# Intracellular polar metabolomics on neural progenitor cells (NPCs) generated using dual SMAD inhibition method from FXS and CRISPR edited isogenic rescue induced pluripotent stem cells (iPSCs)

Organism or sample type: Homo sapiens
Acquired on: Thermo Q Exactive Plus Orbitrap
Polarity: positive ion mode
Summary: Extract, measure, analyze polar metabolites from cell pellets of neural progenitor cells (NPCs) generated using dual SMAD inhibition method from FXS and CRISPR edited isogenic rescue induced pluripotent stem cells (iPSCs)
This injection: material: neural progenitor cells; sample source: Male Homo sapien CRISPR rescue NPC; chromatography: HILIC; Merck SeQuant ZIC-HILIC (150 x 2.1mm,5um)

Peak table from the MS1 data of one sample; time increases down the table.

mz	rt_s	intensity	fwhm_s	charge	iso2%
183.080	426	9.2e4	24	-	-
250.119	426	9.2e4	19	-	-
161.096	426	8.1e4	13	-	-
163.109	427	2.6e5	11	-	-
82.014	427	1.7e5	88	-	-
191.186	427	1.5e5	58	-	-
103.039	427	1.4e5	14	-	-
136.056	427	1.1e5	20	-	-
209.149	427	9.0e4	19	-	-
87.056	427	7.4e4	30	-	-
228.134	427	6.7e4	16	-	-
173.092	429	8.3e5	16	1	-
125.038	429	2.8e5	97	-	-
380.148	429	1.6e5	11	-	-
165.051	429	1.6e5	11	-	-
280.186	429	1.2e5	44	-	-
155.154	429	1.1e5	17	-	-
163.098	429	1.0e5	30	-	-
139.123	430	8.2e5	113	1	-
810.132	430	3.5e5	14	1	-
162.103	430	3.4e5	19	-	-
263.196	430	2.5e5	19	-	-
244.129	430	2.3e5	13	-	-
178.133	430	1.8e5	20	-	-
356.094	430	1.7e5	14	-	-
200.184	430	1.2e5	125	-	-
112.040	430	1.1e5	68	-	-
194.081	430	1.1e5	47	-	-
254.102	430	9.4e4	23	-	-
235.080	430	9.2e4	9	-	-
185.165	430	9.0e4	30	-	-
160.133	430	8.6e4	7	-	-
112.095	430	8.6e4	19	-	-
170.096	430	8.3e4	13	-	-
248.233	430	7.6e4	13	-	-
203.175	432	5.8e5	100	1	-
385.128	432	3.2e5	16	-	-
146.126	432	2.0e5	17	-	-
118.082	432	1.7e5	36	-	-
274.187	432	1.3e5	10	-	-
146.137	432	1.2e5	24	-	-
146.134	432	1.1e5	10	-	-
203.052	432	1.1e5	16	-	-
124.044	432	1.1e5	46	-	-
118.083	432	9.3e4	19	-	-
239.248	432	6.2e4	10	-	-
146.027	433	1.1e5	31	-	-
274.092	433	1.0e5	10	-	-
220.133	433	9.0e4	33	-	-
168.149	433	8.0e4	14	-	-
247.128	433	7.5e4	13	-	-
235.107	433	5.8e4	11	-	-
100.112	435	8.3e5	96	-	-
197.128	435	2.8e5	38	-	-
402.143	435	2.8e5	16	-	-
141.139	435	2.7e5	108	-	-
117.102	435	2.5e5	111	-	-
167.154	435	2.1e5	33	-	-
150.128	435	1.9e5	21	-	-
428.275	435	1.8e5	14	-	-
161.165	435	1.7e5	48	-	-
276.066	435	1.2e5	10	-	-
137.107	435	9.8e4	17	-	-
218.129	435	9.2e4	9	-	-
183.160	435	9.2e4	44	-	-
144.138	435	8.8e4	31	-	-
166.053	436	4.2e5	11	-	-
202.180	436	2.7e5	110	-	-
101.017	436	2.0e5	13	-	-
210.196	436	1.9e5	108	-	-
284.196	436	1.8e5	16	-	-
339.264	436	9.8e4	11	-	-
156.150	436	7.8e4	21	-	-
114.078	436	7.0e4	11	-	-
203.102	437	1.7e5	20	-	-
177.066	437	9.7e4	48	-	-
268.127	437	8.0e4	26	-	-
136.097	437	7.9e4	29	-	-
193.133	439	1.2e5	44	-	-
474.291	439	9.3e4	7	-	-
175.108	439	6.8e4	17	-	-
269.039	440	3.6e5	11	-	-
91.055	440	2.1e5	21	-	-
380.112	440	1.7e5	13	-	-
316.190	440	1.1e5	11	-	-
173.021	442	2.3e5	11	-	-
98.984	442	2.1e5	17	-	-
291.021	442	1.6e5	9	-	-
428.994	442	1.1e5	6	-	-
207.017	442	6.8e4	7	-	-
206.129	442	6.7e4	13	-	-
161.096	442	6.6e4	14	-	-
171.145	442	5.5e4	19	-	-
252.144	443	7.3e5	159	-	-
276.195	443	6.4e5	108	-	-
255.101	443	6.4e5	10	-	-
344.090	443	5.7e5	10	-	-
194.085	443	4.0e5	40	-	-
127.050	443	2.3e5	10	-	-
212.082	443	2.0e5	21	-	-
122.027	443	1.9e5	13	-	-
80.948	443	1.1e5	29	-	-
237.196	443	8.7e4	29	-	-
325.034	443	8.6e4	7	-	-
156.102	443	6.8e4	19	-	-
127.087	445	5.1e5	16	-	-
118.091	445	1.5e5	29	-	-
333.168	445	1.1e5	7	-	-
82.066	445	6.8e4	17	-	-
126.103	446	5.9e5	21	-	-
479.191	446	1.8e5	17	-	-
268.084	446	1.4e5	64	-	-
241.032	446	1.3e5	13	-	-
136.067	446	1.1e5	30	-	-
117.066	446	8.0e4	13	-	-
213.159	446	7.6e4	13	-	-
435.165	446	6.3e4	24	-	-
268.092	447	4.0e5	38	-	-
168.076	447	2.4e5	10	-	-
401.158	447	2.3e5	21	-	-
236.150	447	1.9e5	16	-	-
118.083	447	1.2e5	10	-	-
136.056	447	1.2e5	11	-	-
383.217	447	8.6e4	21	-	-
332.117	447	7.5e4	6	-	-
170.096	447	7.0e4	9	-	-
116.144	447	5.2e4	13	-	-
262.128	449	4.4e5	10	-	-
158.154	449	3.1e5	34	-	-
138.055	449	1.9e5	33	-	-
347.144	449	1.9e5	11	-	-
254.069	449	1.6e5	16	-	-
264.108	449	8.3e4	10	-	-
152.057	450	2.2e5	46	-	-
304.086	450	1.7e5	13	-	-
258.109	450	6.7e4	10	-	-
322.106	452	3.6e5	10	-	-
183.086	452	3.5e5	14	-	-
91.055	452	3.0e5	17	-	-
165.076	452	2.8e5	11	-	-
129.055	452	2.6e5	14	-	-
147.065	452	2.4e5	13	-	-
287.059	452	1.8e5	11	-	-
83.050	452	1.8e5	31	-	-
282.119	452	1.3e5	37	-	-
240.109	452	1.3e5	23	-	-
99.044	452	1.2e5	13	-	-
324.130	452	1.2e5	125	-	-
85.029	452	8.2e4	16	-	-
246.097	452	7.7e4	26	-	-
115.958	452	7.1e4	11	-	-
227.139	452	6.4e4	13	-	-
156.984	453	4.1e5	23	-	-
268.119	453	3.4e5	127	-	-
342.044	453	2.4e5	11	-	-
215.094	453	1.2e5	26	-	-
194.081	453	8.9e4	10	-	-
721.054	453	7.4e4	7	-	-
89.071	453	7.3e4	11	-	-
160.076	453	7.2e4	9	-	-
268.059	453	6.8e4	17	-	-
195.076	453	6.8e4	16	-	-
446.053	455	5.9e5	11	-	-
501.053	455	4.6e5	10	-	-
336.053	455	4.3e5	10	-	-
198.010	455	2.5e5	26	-	-
391.053	455	2.4e5	9	-	-
283.049	455	2.2e5	10	-	-
119.049	455	1.8e5	16	-	-
151.061	455	1.5e5	53	-	-
268.123	455	1.4e5	41	-	-
389.056	455	1.1e5	6	-	-
552.060	455	9.6e4	6	-	-
192.087	455	9.5e4	9	-	-
707.075	455	8.9e4	7	-	-
658.066	455	6.8e4	7	-	-
338.050	456	7.9e5	11	-	-
711.069	456	7.6e5	9	-	-
715.063	456	6.7e5	11	-	-
223.074	456	6.5e5	11	-	-
137.046	456	5.9e5	34	-	-
340.047	456	5.6e5	10	-	-
444.056	456	5.6e5	11	-	-
499.056	456	5.4e5	11	-	-
497.059	456	4.9e5	10	-	-
448.050	456	4.4e5	11	-	-
177.043	456	4.1e5	11	-	-
717.060	456	3.6e5	11	-	-
179.040	456	3.6e5	11	-	-
285.047	456	3.4e5	11	-	-
709.072	456	3.3e5	11	-	-
287.044	456	2.8e5	10	-	-
442.059	456	2.4e5	11	-	-
393.050	456	2.4e5	11	-	-
503.050	456	2.1e5	11	-	-
719.057	456	1.9e5	10	-	-
450.047	456	1.7e5	9	-	-
495.062	456	1.6e5	10	-	-
395.047	456	1.4e5	10	-	-
181.037	456	1.2e5	11	-	-
81.034	456	8.5e4	17	-	-
157.061	456	8.5e4	17	-	-
232.082	456	6.5e4	13	-	-
183.076	457	1.3e5	28	-	-
346.124	457	1.2e5	9	-	-
607.060	457	9.8e4	7	-	-
196.007	457	9.0e4	17	-	-
194.010	457	8.9e4	16	-	-
114.055	459	7.2e5	26	-	-
274.092	459	5.7e5	13	-	-
132.066	459	5.4e5	16	-	-
160.060	459	3.1e5	10	-	-
268.116	459	2.6e5	124	-	-
158.981	459	1.3e5	21	-	-
226.107	459	1.1e5	53	-	-
154.980	459	1.1e5	16	-	-
148.060	459	1.1e5	14	-	-
200.007	459	9.8e4	23	-	-
212.109	459	9.6e4	21	-	-
145.062	459	9.0e4	28	-	-
365.206	459	8.9e4	19	-	-
206.067	459	7.0e4	10	-	-
268.089	460	3.7e5	169	-	-
142.050	460	3.2e5	20	-	-
212.084	460	2.9e5	26	-	-
191.102	460	2.8e5	7	-	-
174.087	460	2.7e5	13	-	-
212.103	460	2.4e5	31	-	-
292.102	460	2.2e5	14	-	-
180.087	460	2.0e5	36	-	-
140.069	460	1.9e5	24	-	-
222.035	460	1.2e5	7	-	-
222.116	460	1.2e5	11	-	-
207.076	460	9.8e4	20	-	-
217.118	460	9.3e4	40	-	-
268.080	460	8.8e4	26	-	-
163.079	460	8.0e4	9	-	-
277.199	462	1.3e5	16	-	-
184.030	462	1.1e5	29	-	-
222.097	462	1.0e5	21	-	-
167.093	462	8.7e4	16	-	-
140.034	462	8.1e4	13	-	-
174.076	462	7.9e4	20	-	-
220.133	462	7.0e4	11	-	-
177.066	462	6.9e4	19	-	-
287.123	462	6.4e4	11	-	-
349.117	463	5.2e5	11	-	-
284.196	463	1.9e5	14	-	-
182.033	463	1.9e5	13	-	-
141.006	463	1.4e5	31	-	-
332.095	463	1.4e5	7	-	-
208.097	463	1.0e5	37	-	-
231.097	463	9.9e4	31	-	-
136.056	463	9.7e4	23	-	-
101.108	465	2.5e5	88	-	-
116.107	465	1.8e5	114	-	-
145.069	465	1.1e5	20	-	-
143.004	465	7.4e4	24	-	-
231.134	466	4.4e5	24	-	-
263.074	466	4.0e5	11	-	-
204.123	466	3.6e5	7	-	-
158.129	466	3.4e5	14	-	-
201.160	466	2.8e5	13	-	-
180.138	466	1.8e5	14	-	-
428.275	466	1.6e5	14	-	-
380.111	466	1.5e5	14	-	-
156.113	466	1.5e5	16	-	-
206.129	466	1.0e5	16	-	-
73.085	466	9.9e4	11	-	-
222.181	466	9.9e4	10	-	-
250.118	466	9.3e4	29	-	-
213.123	467	7.8e5	16	-	-
156.042	467	7.4e5	23	-	-
177.102	467	6.8e5	27	-	-
230.150	467	6.3e5	13	-	-
154.134	467	5.9e5	58	-	-
195.080	467	5.9e5	14	-	-
217.061	467	5.5e5	9	-	-
194.129	467	5.5e5	16	-	-
250.093	467	5.1e5	21	-	-
176.118	467	4.0e5	24	-	-
170.129	467	3.4e5	20	-	-
85.076	467	3.3e5	28	-	-
183.113	467	3.2e5	13	-	-
304.299	467	2.9e5	21	-	-
193.097	467	2.9e5	14	-	-
206.025	467	2.8e5	17	-	-
137.071	467	2.8e5	56	-	-
179.118	467	2.6e5	26	-	-
197.128	467	2.3e5	17	-	-
159.149	467	2.0e5	47	-	-
192.113	467	1.8e5	57	-	-
221.092	467	1.7e5	23	-	-
121.076	467	1.7e5	13	-	-
198.043	467	1.7e5	9	-	-
135.092	467	1.6e5	18	-	-
218.128	467	1.5e5	11	-	-
118.091	467	1.4e5	11	-	-
143.118	467	1.3e5	11	-	-
222.123	467	1.3e5	17	-	-
160.181	467	1.0e5	7	-	-
184.144	467	1.0e5	16	-	-
233.092	467	9.9e4	74	-	-
240.142	467	8.8e4	31	-	-
251.123	469	6.6e5	10	-	-
166.086	469	3.8e5	21	-	-
184.097	469	3.4e5	21	-	-
294.202	469	2.8e5	54	-	-
166.134	469	2.5e5	17	-	-
202.107	469	2.5e5	13	-	-
180.062	469	2.4e5	10	-	-
219.134	469	2.1e5	11	-	-
375.198	469	2.1e5	10	-	-
164.029	469	2.0e5	14	-	-
193.154	469	2.0e5	57	-	-
190.097	469	2.0e5	16	-	-
210.124	469	1.9e5	14	-	-
132.149	469	1.9e5	14	-	-
401.214	469	1.8e5	14	-	-
228.086	469	1.6e5	9	-	-
251.102	469	1.4e5	14	-	-
339.373	469	1.4e5	33	-	-
241.118	469	1.1e5	61	-	-
161.128	469	1.0e5	9	-	-
231.181	469	1.0e5	10	-	-
252.086	469	9.2e4	23	-	-
158.117	469	8.7e4	11	-	-
237.123	469	8.7e4	26	-	-
161.092	469	8.1e4	13	-	-
175.108	469	7.4e4	13	-	-
666.131	470	5.2e5	11	1	-
335.094	470	3.8e5	9	-	-
93.045	470	3.3e5	9	-	-
142.097	470	2.4e5	61	-	-
179.081	470	1.9e5	21	-	-
214.067	470	1.8e5	9	-	-
119.118	470	1.4e5	16	-	-
118.134	470	1.3e5	14	-	-
216.087	470	1.2e5	53	-	-
178.058	472	6.6e5	13	1	24
309.129	472	3.6e5	13	-	-
157.074	472	3.5e5	10	-	-
268.186	472	1.5e5	11	-	-
416.373	472	1.3e5	13	-	-
247.106	472	1.3e5	23	-	-
112.087	473	6.1e5	28	-	-
140.070	473	2.7e5	28	-	-
136.087	473	2.0e5	11	-	-
148.087	473	1.8e5	11	-	-
210.076	473	1.7e5	13	-	-
372.318	473	1.6e5	175	-	-
204.179	473	1.3e5	11	-	-
254.102	473	8.9e4	23	-	-
220.108	474	2.9e5	14	-	-
202.097	474	2.1e5	17	-	-
132.089	476	6.3e5	18	-	-
91.059	476	5.4e5	7	-	-
115.050	476	4.5e5	14	-	-
165.051	476	2.7e5	17	-	-
119.085	476	1.7e5	7	-	-
189.159	476	1.7e5	13	-	-
115.063	476	1.5e5	17	-	-
303.118	476	1.5e5	10	-	-
284.079	477	3.6e5	18	-	-
87.079	477	3.5e5	11	-	-
223.165	477	2.4e5	60	-	-
333.334	477	2.0e5	9	-	-
210.054	477	1.9e5	11	-	-
259.107	477	1.8e5	16	-	-
170.032	479	5.7e5	17	-	-
249.155	479	3.1e5	10	-	-
87.056	479	2.9e5	11	-	-
336.087	479	2.3e5	16	-	-
228.232	479	1.4e5	137	-	-
180.102	479	1.2e5	13	-	-
252.191	479	1.1e5	18	-	-
203.223	479	9.4e4	16	-	-
96.064	479	8.9e4	21	-	-
136.048	480	7.2e5	11	-	-
343.164	480	6.7e5	17	-	-
154.058	480	5.0e5	11	-	-
152.022	480	4.2e5	9	-	-
146.980	480	3.6e5	38	-	-
124.041	480	2.9e5	21	-	-
72.056	480	2.6e5	11	-	-
178.134	480	2.5e5	60	-	-
221.186	480	2.3e5	13	-	-
182.092	480	2.1e5	23	-	-
768.121	480	2.1e5	9	-	-
218.128	480	1.9e5	14	-	-
255.155	480	1.7e5	26	-	-
131.082	480	1.6e5	17	-	-
389.179	480	1.5e5	6	-	-
91.054	480	1.2e5	16	-	-
132.063	482	8.2e5	16	-	-
144.113	482	4.5e5	30	-	-
194.077	482	3.0e5	10	-	-
129.139	482	1.7e5	24	-	-
70.066	483	4.3e5	61	-	-
370.052	483	2.5e5	10	-	-
